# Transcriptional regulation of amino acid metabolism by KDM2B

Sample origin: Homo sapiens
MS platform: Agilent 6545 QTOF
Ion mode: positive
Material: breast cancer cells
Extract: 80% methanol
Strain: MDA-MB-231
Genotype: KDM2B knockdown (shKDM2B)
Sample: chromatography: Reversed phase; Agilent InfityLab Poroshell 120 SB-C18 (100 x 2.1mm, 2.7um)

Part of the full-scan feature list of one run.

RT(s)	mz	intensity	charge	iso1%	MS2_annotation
785	225.1482	2.1e6	-	-
785	279.0925	2.0e6	1	19
790	451.3276	9.4e6	1	28
790	408.2850	6.7e6	1	22
791	393.2852	2.5e8	1	23
791	376.2588	1.3e8	1	23
791	421.3176	7.2e7	1	25
791	768.5384	3.2e7	1	49
791	449.3472	6.2e6	1	26
791	751.5086	4.9e6	1	50
791	796.5676	3.1e6	1	51
791	398.2398	2.8e6	1	20
791	463.3271	1.7e6	1	26
791	419.3011	1.7e6	-	-
797	88.0762	4.1e6	-	-
807	211.1801	2.0e6	1	11	C12H23N2O+
814	411.2721	3.4e6	2	45
819	311.1851	1.1e7	1	19
819	356.2425	2.0e6	1	19
821	274.2738	1.2e7	1	17
821	88.1125	3.4e6	-	-
823	792.4985	2.1e6	2	88
823	528.6666	2.6e6	3	91
823	463.2956	2.6e6	2	50
824	211.1802	2.6e6	1	13	C12H23N2O+
825	258.2056	1.9e6	1	16	C14H28NO3+
826	785.4890	2.3e6	2	86
826	255.2426	1.8e6	1	15
829	295.1895	3.4e6	1	16
829	191.1426	2.0e6	1	14
830	88.0762	4.0e6	-	-
830	334.2220	1.8e6	1	16	C16H32NO6+
832	241.2269	2.9e6	1	15
833	230.2472	4.6e6	1	13
835	195.1013	1.3e7	1	12
835	167.0700	2.0e6	1	10
835	290.2684	3.0e6	1	16
837	200.2367	1.7e6	1	16	C13H30N+
842	294.2274	2.6e6	1	16
847	230.2473	1.6e7	1	15
847	332.1484	1.8e6	1	17
847	305.2222	1.9e6	1	21
849	283.2738	2.3e6	1	17
849	269.2579	2.2e6	1	16
850	172.1693	2.9e6	1	11
853	303.2631	1.7e6	1	18
854	258.2058	1.2e7	1	16
854	407.1115	2.3e6	1	23	C23H19O7+
855	432.2371	6.2e6	1	27
855	460.2683	2.6e6	1	30
855	415.2101	2.2e6	1	27
862	269.2579	2.0e6	1	17
867	293.1741	2.0e6	1	19	C17H25O4+
870	88.1125	3.8e6	-	-
871	304.2989	4.4e6	1	22
871	272.2217	3.2e6	1	17
872	291.1004	1.7e6	1	19
873	88.0762	4.1e6	-	-
880	228.1959	1.5e7	1	15	C13H26NO2+
880	242.2108	6.2e6	-	-
880	319.2945	2.6e6	1	18
897	349.1067	2.0e6	1	23
900	343.2956	7.3e6	1	21	C19H39N2O3+
900	277.1790	2.0e6	1	17
900	161.0960	1.9e6	1	11
901	327.0774	3.3e6	1	18
901	332.3308	2.4e6	1	28
906	107.0494	4.2e6	1	7
907	296.2218	5.1e7	1	19
907	324.2529	2.9e6	1	21
910	235.1686	8.3e6	1	17
912	427.1184	4.4e7	1	31
914	332.3308	6.6e6	1	23
916	258.2787	3.8e7	1	17
917	279.2067	7.8e7	1	17
917	219.1742	8.5e6	1	17
917	324.2640	5.4e6	1	18
919	277.1790	4.4e6	-	-
919	249.1847	8.8e6	1	18
929	332.3308	1.2e7	1	23
932	425.1385	3.6e6	1	29
936	279.1589	1.3e7	1	17
936	324.2166	1.7e6	1	19
937	228.1953	4.9e6	-	-	C13H26NO2+
937	181.0489	1.7e6	-	-
939	313.1429	1.2e7	1	20
939	358.2005	2.1e6	1	25	C21H28NO4+
941	310.2010	2.4e7	1	18	C17H28NO4+
941	307.2007	1.5e7	1	19
941	219.1742	1.2e7	1	16
941	503.1473	3.6e6	1	37
941	338.2320	3.1e6	1	19	C19H32NO4+
941	247.1686	2.0e6	1	15	C16H23O2+
941	352.2587	1.7e6	1	17
945	279.1588	6.1e6	1	17
946	200.2004	5.8e6	1	13	C12H26NO+
950	284.3304	2.2e6	1	19
952	219.1741	4.4e7	1	16
952	291.2066	4.2e7	1	18
952	336.2643	8.4e6	1	19
959	360.3609	3.4e6	1	29
959	132.9580	2.5e6	-	-
960	285.2421	1.2e7	1	18	C17H33O3+
960	271.2266	1.1e7	1	17
960	288.2527	4.2e6	1	18	C16H34NO3+
960	316.2842	2.7e6	1	20
965	173.9845	3.1e6	-	-
966	399.2495	1.7e6	1	18
969	255.2310	2.8e6	1	17	C16H31O2+
970	310.2371	6.8e6	1	18
971	319.2011	3.4e6	1	19
973	360.3617	5.6e6	1	28	C25H46N+
974	164.9844	1.2e7	1	3
977	371.3265	5.4e6	1	22	C21H43N2O3+
980	288.2527	2.7e6	1	14	C16H34NO3+
980	271.2261	2.0e6	1	17	C16H31O3+
980	304.2472	3.4e6	1	15
990	271.2267	3.7e6	1	17	C16H31O3+
990	285.2420	2.0e6	1	17
992	281.2465	1.7e6	1	20	C18H33O2+
994	284.2939	2.3e6	-	-
1000	431.3837	2.2e6	1	25
1001	228.1957	9.5e6	1	15	C13H26NO2+
1001	244.1901	3.6e6	1	15	C13H26NO3+
1005	271.2262	3.6e6	1	18
1005	285.2419	1.7e6	1	20
1017	228.2318	3.0e6	1	14	C14H30NO+
1019	299.2574	7.8e6	1	20
1020	313.2730	6.4e6	1	22	C19H37O3+
1020	219.1740	1.9e6	1	14
1020	316.2843	3.5e6	1	19	C18H38NO3+
1021	283.2625	2.0e6	1	19
1022	271.2257	2.3e6	-	-
1023	383.3984	1.2e7	1	26
1023	355.3673	2.1e6	1	21
1024	338.3411	1.1e8	1	24
1024	675.6761	6.4e6	1	45	C44H87N2O2+
1024	360.3224	2.5e6	1	24
1024	251.0462	8.1e6	1	14
1024	363.1704	4.1e6	1	22
1024	408.2283	2.1e6	1	31
1028	376.3413	8.1e6	1	22	MG 18:0, C21H42O4 [M+NH4]+
1028	359.3151	4.3e6	-	-	MG 18:0, C21H42O4 [M+H]+
1029	310.3096	1.1e7	1	21
1033	379.2367	8.0e6	1	25
1033	250.0852	2.1e6	-	-	C16H12NO2+
1037	419.3148	1.3e7	1	29
1038	316.2840	2.1e6	1	19
1042	644.4941	2.1e6	1	37
1045	391.2840	1.0e7	1	26
1045	600.4672	2.0e6	1	31
1045	242.2472	1.9e6	1	16	C15H32NO+
1048	299.2571	2.7e6	1	17	C18H35O3+
1060	299.2572	2.2e6	1	19
1062	464.3734	2.4e6	1	34	C28H50NO4+
1065	570.4574	4.8e6	-	-	C29H64NO9+
1065	614.4824	4.7e6	1	34
1065	664.4565	2.9e6	1	24
1066	680.4779	3.4e6	1	45
1066	456.4584	3.0e6	1	32
1066	658.5104	2.6e6	1	38
1066	708.5095	2.1e6	1	47
1067	663.4536	5.8e6	-	-
1067	336.3254	2.7e6	1	23
1069	526.4309	3.2e6	1	28	C27H60NO8+
1070	340.3569	2.1e6	1	21
1073	256.2628	7.6e6	1	16
1074	494.3186	2.6e6	1	31
1077	537.5353	7.8e6	1	37
1080	102.1280	2.0e7	-	-	C6H16N+
1080	411.4008	1.9e6	1	32
1083	348.3101	9.9e6	1	20
1083	331.2830	7.9e6	1	20
1083	88.1125	7.0e6	-	-
1083	427.4320	6.2e6	1	29
1083	363.2736	2.3e6	1	23
1083	353.2654	2.3e6	1	19
1083	313.2726	2.0e6	1	22
1084	433.3300	3.4e6	-	-
1085	104.1071	6.4e6	-	-
1089	540.4460	2.9e6	1	28
1089	496.4204	2.1e6	1	28	C26H58NO7+
1089	584.4730	2.0e6	-	-
1091	101.0964	1.9e6	-	-
1092	87.0809	6.7e6	-	-
1092	565.5656	4.3e6	1	40
1104	133.0342	2.0e6	1	14
1113	158.0120	1.8e6	-	-
1114	149.0118	2.1e7	1	3
1114	116.9858	9.2e6	-	-
1117	181.0379	3.8e6	-	-
1118	105.0718	1.9e6	-	-
1124	175.9849	2.1e6	-	-
1125	166.9845	2.5e6	-	-
1153	151.0048	3.7e6	-	-
1170	132.9580	2.2e6	-	-
1171	118.9791	4.1e6	-	-
1183	196.0026	7.5e6	1	4
1186	173.0286	2.6e6	-	-
1186	136.9893	2.2e6	-	-
